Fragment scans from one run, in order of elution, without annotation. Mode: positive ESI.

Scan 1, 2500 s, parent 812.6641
627.5989 (31), 487.9354 (3), 487.3271 (100), 431.2479 (11), 375.2429 (2), 326.3951 (44), 207.9434 (1)

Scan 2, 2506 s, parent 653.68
653.6867 (20), 644.9786 (2), 636.6860 (3), 635.6098 (6), 609.5954 (1), 607.4053 (4), 597.5366 (3), 595.4558 (2), 593.5269 (1), 482.5547 (1), 420.7502 (1), 369.3563 (2), 367.2976 (4), 341.3373 (3), 328.3463 (49), 327.3719 (100), 326.3519 (53), 284.2979 (2), 283.2473 (9), 265.3179 (1), 255.2124 (15), 227.1978 (6)

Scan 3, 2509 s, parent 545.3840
528.4067 (18), 527.4900 (100), 510.5083 (7), 509.4236 (3), 502.3878 (11), 500.3288 (10), 489.2787 (63), 487.4649 (13), 485.5115 (18), 482.4874 (3), 471.3146 (8), 461.4290 (7), 459.3659 (10), 457.3042 (4), 447.3476 (3), 443.3406 (4), 441.3285 (4), 433.3851 (9), 419.1843 (4), 403.2870 (8), 398.4189 (4), 333.2896 (4), 307.2878 (16), 306.1377 (7), 237.2632 (4), 233.1412 (11), 193.2429 (4), 181.1967 (5)

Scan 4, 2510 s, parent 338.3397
321.3317 (100), 320.3310 (11), 303.3725 (52), 268.3297 (9), 254.3075 (9), 240.2445 (6), 212.2626 (6), 198.2167 (6), 195.1503 (2), 184.2160 (5), 181.1479 (2), 170.2175 (3), 163.1364 (3), 149.1338 (2), 135.1512 (3), 128.1406 (2), 109.1329 (3)

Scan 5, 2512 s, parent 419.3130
402.3535 (5), 401.3901 (38), 391.4103 (2), 384.3285 (2), 383.4347 (3), 374.4021 (2), 363.1878 (8), 349.2887 (2), 321.9494 (2), 321.1910 (11), 307.2111 (5), 303.2406 (3), 293.2659 (20), 289.1646 (11), 279.2253 (3), 275.7862 (2), 275.1147 (100), 261.1393 (11), 207.1330 (2), 179.1358 (2), 167.2112 (3), 151.1622 (2), 149.0354 (46), 141.1821 (9), 127.0904 (46), 123.1379 (4), 99.1196 (2), 71.0673 (6)

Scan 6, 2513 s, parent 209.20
192.0040 (3), 191.0732 (100), 189.8622 (4), 173.0595 (2), 168.0113 (2), 166.9662 (45), 153.1905 (3), 151.1782 (5), 149.0000 (75), 139.1338 (4), 135.1339 (3), 107.0651 (1)

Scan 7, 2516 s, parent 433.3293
416.3089 (2), 415.3591 (11), 377.3330 (1), 375.3084 (2), 335.2302 (1), 321.2290 (1), 307.1199 (19), 293.1005 (18), 289.0617 (85), 287.0388 (1), 275.0494 (100), 195.1536 (3), 167.0760 (1), 148.9756 (16), 141.0831 (65), 127.0964 (56), 99.0800 (16), 85.1123 (35)

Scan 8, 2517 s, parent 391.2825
374.2364 (1), 373.3670 (26), 363.1416 (7), 355.3094 (2), 349.3932 (1), 335.3330 (7), 331.3163 (2), 321.3586 (3), 307.0757 (2), 289.2791 (1), 279.1229 (96), 278.0454 (2), 265.3052 (2), 260.9651 (20), 233.1711 (3), 223.2355 (1), 205.2092 (4), 195.1703 (1), 167.0270 (23), 165.2105 (2), 163.0877 (1), 151.1961 (2), 149.0027 (100), 139.0768 (1), 125.1413 (1), 123.0887 (3), 113.0964 (34), 71.0947 (16)

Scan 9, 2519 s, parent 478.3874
461.4184 (6), 460.4267 (16), 443.2328 (1), 434.2960 (1), 433.2848 (100), 431.9101 (2), 423.3176 (1), 420.4137 (2), 308.2999 (3), 210.1546 (1)

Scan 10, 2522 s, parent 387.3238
370.3405 (6), 369.3510 (15), 331.1386 (5), 323.2680 (3), 313.3572 (2), 275.2363 (2), 261.2899 (3), 255.2200 (2), 243.1524 (9), 220.0570 (1), 219.2400 (14), 217.1702 (8), 202.1820 (3), 201.1105 (100), 191.2430 (2), 187.2153 (2), 177.1402 (2), 173.1623 (12), 151.1091 (2), 149.1515 (3)

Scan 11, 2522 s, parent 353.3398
335.3294 (100), 335.2839 (4), 317.3186 (9), 285.2769 (20), 240.2668 (8), 207.2140 (4), 191.1781 (9), 181.9592 (5), 181.1617 (5), 177.1636 (7), 167.9092 (4), 163.1481 (15), 151.1475 (9), 149.1320 (19), 139.1119 (6), 137.1322 (16), 135.1161 (18), 125.1321 (6), 124.1206 (4), 123.1164 (31), 121.1008 (13), 111.1163 (29), 111.0801 (7), 109.1008 (46), 107.0849 (11), 98.1045 (4), 97.1006 (39), 95.0850 (34)

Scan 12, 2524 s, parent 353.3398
336.3353 (25), 335.3455 (100), 321.3661 (16), 318.3049 (4), 317.3776 (41), 303.2750 (10), 297.1982 (4), 295.3282 (11), 293.2531 (4), 285.2805 (56), 283.3426 (10), 279.3166 (3), 265.3193 (5), 261.2616 (4), 255.2203 (3), 241.2417 (4), 223.2392 (3), 207.2576 (4), 177.1484 (7), 165.1840 (6), 151.1497 (8), 139.1056 (3), 137.1170 (4), 135.1393 (5), 125.1435 (6), 123.1167 (8), 111.1332 (11), 109.0652 (11)

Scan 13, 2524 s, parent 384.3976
366.3714 (100), 356.3838 (3), 355.2229 (1), 354.3727 (3), 342.3713 (8), 338.3765 (2), 328.3584 (3), 328.0770 (1), 324.3614 (13), 323.3294 (28), 313.1794 (2), 310.3092 (41), 300.2885 (4), 299.1635 (4), 296.2927 (2), 282.3159 (2), 282.2768 (1), 272.2942 (5), 268.3004 (2), 254.2458 (2), 226.2156 (1), 170.1539 (1), 132.0642 (1), 111.1163 (1), 97.1006 (2)

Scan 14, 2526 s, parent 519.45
504.4533 (25), 503.5453 (4), 502.4450 (7), 501.4569 (40), 483.4222 (6), 475.4720 (3), 474.4346 (2), 463.2897 (7), 461.3788 (3), 459.3269 (2), 447.4224 (4), 435.4033 (3), 413.4074 (4), 408.3428 (3), 407.3033 (100), 406.3384 (79), 405.3317 (12), 391.1970 (2), 375.3255 (2), 366.2914 (2), 365.2946 (13), 364.4242 (13), 363.2960 (6), 361.3471 (2), 353.3478 (4), 253.2288 (2), 251.1524 (2), 191.0989 (2)

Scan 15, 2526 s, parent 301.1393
301.1396 (100), 297.9121 (1), 282.3137 (2), 245.0799 (2), 240.2311 (4), 100.9470 (1)

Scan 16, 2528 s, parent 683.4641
441.9191 (6), 370.4030 (89), 314.3397 (37), 283.2850 (7), 283.2571 (7), 282.2755 (11), 265.2707 (51), 264.2673 (100), 259.1387 (6), 253.2737 (8), 252.2661 (9), 184.0695 (7), 150.0882 (5), 121.0523 (6), 120.8529 (6), 108.0169 (6)

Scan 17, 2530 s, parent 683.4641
678.0378 (5), 674.9858 (10), 666.3411 (100), 665.6176 (74), 648.5506 (8), 647.9111 (5), 638.4420 (14), 627.4287 (10), 625.6362 (13), 623.5200 (16), 609.5391 (7), 571.4328 (5), 559.3279 (6), 521.5603 (13), 520.8304 (9), 505.5951 (9), 503.5800 (40), 502.5840 (31), 491.5797 (7), 475.4556 (7), 429.0728 (6), 371.2244 (9), 370.4224 (79), 331.1108 (5), 311.3006 (6), 282.2950 (5), 265.3272 (20), 264.2506 (33)

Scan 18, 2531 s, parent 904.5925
889.6602 (19), 887.7531 (100), 886.7126 (53), 883.2729 (22), 869.8918 (46), 851.7772 (16), 846.6158 (27), 831.0353 (13), 819.7159 (38), 818.6898 (37), 817.6533 (68), 813.6701 (32), 812.8965 (25), 799.6232 (13), 771.2612 (25), 770.5416 (15), 757.7786 (15), 744.6790 (15), 719.7007 (43), 666.5068 (18), 645.5800 (69), 644.6898 (15), 566.3460 (17), 513.4221 (17), 478.3386 (17), 341.6696 (14), 322.0521 (18), 283.1174 (33)

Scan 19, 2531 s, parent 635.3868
635.3831 (6), 579.3207 (23), 523.2589 (20), 513.3101 (2), 505.2485 (1), 457.2487 (93), 429.2174 (11), 401.1859 (100), 373.1550 (6), 363.1696 (1), 345.1236 (23), 161.0955 (4)

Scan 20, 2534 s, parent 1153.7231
1136.1459 (100), 1120.9430 (23), 1119.0865 (19), 1091.5861 (11), 1077.0502 (9), 1066.9747 (25), 1057.5525 (12), 1041.8811 (11), 1026.7936 (16), 1004.7325 (23), 980.8862 (19), 882.8362 (27), 867.6546 (20), 861.2121 (36), 835.7960 (17), 798.0356 (51), 748.4980 (8), 687.4119 (35), 680.8809 (29), 573.5143 (8), 532.4000 (11), 529.4763 (19), 526.0317 (8), 520.5352 (14), 491.3192 (11), 334.3793 (16), 310.1781 (7), 309.2385 (25)

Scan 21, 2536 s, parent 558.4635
541.4747 (48), 540.4394 (58), 523.3615 (7), 513.3322 (100), 503.4475 (10), 502.3431 (67), 501.3908 (13), 484.4008 (4), 481.5035 (5), 475.4138 (7), 293.2487 (7), 292.2001 (26)

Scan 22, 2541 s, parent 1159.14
1159.1497 (74), 1148.4993 (21), 1142.9889 (22), 1141.8466 (100), 1140.9489 (23), 1132.6688 (17), 1128.8529 (16), 1123.7389 (20), 1121.0552 (16), 1115.9551 (18), 1113.0248 (13), 1099.9420 (23), 1011.9197 (30), 1011.1221 (35), 953.7780 (12), 948.7255 (34), 931.7623 (15), 925.6810 (15), 868.7141 (13), 867.6946 (19), 853.4713 (18), 811.6241 (17), 809.7119 (25), 677.6426 (18), 541.2714 (23), 427.2564 (14), 283.3142 (21), 256.2789 (14)

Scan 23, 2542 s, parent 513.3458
513.3464 (4), 457.2846 (100), 401.2223 (62), 345.1602 (13), 289.0970 (1)

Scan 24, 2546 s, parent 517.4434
502.4187 (13), 445.4218 (5), 406.0356 (5), 405.3403 (100), 363.3407 (14), 251.1725 (2)

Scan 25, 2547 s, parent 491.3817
482.8617 (2), 474.5084 (9), 473.4598 (100), 461.4285 (2), 455.4205 (9), 449.4991 (2), 447.4732 (3), 446.4465 (4), 445.5296 (7), 435.3599 (14), 434.4721 (7), 433.3875 (15), 432.5263 (2), 431.4611 (8), 417.4596 (3), 415.5034 (2), 407.4660 (3), 403.4763 (2), 394.4532 (2), 391.2893 (2), 379.2772 (3), 378.1418 (4), 361.4397 (2), 349.3877 (2), 279.2951 (2), 125.1638 (3), 123.0767 (5), 109.1408 (4)

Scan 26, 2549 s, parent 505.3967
497.4920 (2), 496.8335 (4), 488.3603 (10), 487.4403 (100), 469.5475 (10), 459.5378 (4), 449.3557 (69), 448.3838 (24), 447.4125 (10), 445.4573 (5), 433.4429 (2), 431.3842 (4), 417.3535 (4), 405.4022 (3), 393.1814 (5), 392.4101 (2), 391.3891 (2), 379.3739 (3), 377.4180 (5), 363.4073 (2), 351.3168 (3), 349.3829 (2), 347.3970 (3), 321.2835 (2), 293.1834 (3), 291.3238 (3), 237.1220 (3), 123.1501 (2)

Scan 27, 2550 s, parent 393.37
393.3699 (100), 376.2574 (8), 375.3605 (32), 357.3501 (7), 267.2310 (7), 263.2362 (7), 249.2206 (6), 239.2001 (6), 225.1836 (7), 221.1892 (7), 207.1734 (8), 197.1530 (9), 183.1374 (36), 179.1791 (11), 179.1425 (9), 165.1631 (15), 165.1267 (10), 155.1062 (11), 151.1475 (19), 141.0905 (10), 137.1320 (34), 137.0959 (7), 123.1163 (32), 113.0592 (14), 111.1162 (16), 109.1006 (30), 97.1005 (15), 95.0849 (20)

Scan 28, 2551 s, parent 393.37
376.2624 (26), 375.3743 (100), 357.3625 (14), 347.3810 (9), 337.2225 (9), 323.3018 (9), 309.2649 (15), 295.3295 (12), 291.3121 (5), 281.2400 (10), 277.3248 (4), 263.2137 (5), 253.3102 (7), 249.2868 (8), 239.2082 (8), 235.2101 (5), 225.1681 (6), 211.1627 (5), 207.2111 (7), 193.2178 (5), 183.1506 (6), 179.1364 (6), 165.1498 (8), 151.1690 (5), 149.1022 (4), 137.1040 (6), 123.1180 (8), 109.0758 (7)

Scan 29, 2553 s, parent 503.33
503.3254 (10), 447.2641 (62), 419.2332 (6), 391.2018 (100), 364.3258 (3), 363.3181 (2), 363.1707 (30), 335.1398 (8), 307.1084 (7)

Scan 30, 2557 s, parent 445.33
427.3513 (2), 409.3452 (1), 389.3295 (1), 389.2211 (13), 377.3174 (2), 363.3240 (2), 333.2748 (24), 333.1592 (4), 314.3406 (43), 277.2114 (4), 251.1971 (4), 217.1215 (2), 193.0852 (10), 189.1252 (1), 177.0894 (2), 175.0753 (2), 149.0594 (6), 149.0228 (16), 137.1315 (2), 135.1171 (1), 135.0799 (1), 132.1378 (100), 123.1166 (2), 111.1164 (3), 109.1006 (4), 105.0329 (5), 97.1005 (3), 95.0849 (2)

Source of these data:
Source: Homo sapiens
MS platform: LTQ Orbitrap Velos
Study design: Primary human microvascular endothelial cells were infected with icMERS-CoV or mock-treated, and lipids were profiled over a 0 to 48 h time course. The design compares infected cells with time-matched mock controls to capture the host lipidome response.
Treatment: mock infection
Extract: MPLEx chloroform phase (lipids)
Material: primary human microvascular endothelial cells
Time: 24 h
Method: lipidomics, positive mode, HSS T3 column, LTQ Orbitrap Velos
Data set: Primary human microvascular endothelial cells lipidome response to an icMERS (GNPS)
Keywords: omics, lipidomics, MERS-CoV
Repository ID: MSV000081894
